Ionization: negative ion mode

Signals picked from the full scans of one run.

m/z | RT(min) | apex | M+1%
406.276 | 16.74 | 3.8e1 | -
485.294 | 16.74 | 2.5e1 | -
599.326 | 16.74 | 4.1e0 | -
691.535 | 16.74 | 2.1e1 | -
670.498 | 16.74 | 1.1e1 | -
481.331 | 16.75 | 1.8e1 | -
132.906 | 16.75 | 1.1e1 | -
423.326 | 16.76 | 3.0e1 | -
467.330 | 16.76 | 2.9e1 | -
903.697 | 16.76 | 1.2e1 | -
795.602 | 16.77 | 1.6e1 | -
692.546 | 16.77 | 1.4e1 | -
132.996 | 16.78 | 1.1e1 | -
759.635 | 16.79 | 2.1e1 | -
299.254 | 16.79 | 9.3e0 | -
891.690 | 16.79 | 5.1e0 | -
201.853 | 16.79 | 2.1e1 | -
917.653 | 16.79 | 1.8e1 | -
195.821 | 16.79 | 1.1e1 | -
901.688 | 16.80 | 3.3e1 | -
495.313 | 16.80 | 2.2e1 | -
523.363 | 16.80 | 1.4e1 | -
452.335 | 16.81 | 3.5e1 | -
760.617 | 16.81 | 2.0e1 | -
120.898 | 16.82 | 5.1e0 | -
466.342 | 16.83 | 1.6e1 | -
902.692 | 16.83 | 1.5e1 | -
637.144 | 16.83 | 1.2e1 | -
820.610 | 16.83 | 4.1e0 | -
711.477 | 16.84 | 1.8e1 | -
645.535 | 16.84 | 1.3e1 | -
712.518 | 16.84 | 8.1e0 | -
572.442 | 16.85 | 3.8e1 | 50
816.596 | 16.85 | 5.1e0 | -
713.514 | 16.85 | 2.6e1 | -
901.702 | 16.85 | 2.6e1 | -
627.465 | 16.85 | 1.2e1 | -
182.988 | 16.85 | 1.1e1 | -
309.160 | 16.85 | 8.7e0 | -
383.199 | 16.86 | 2.1e1 | -
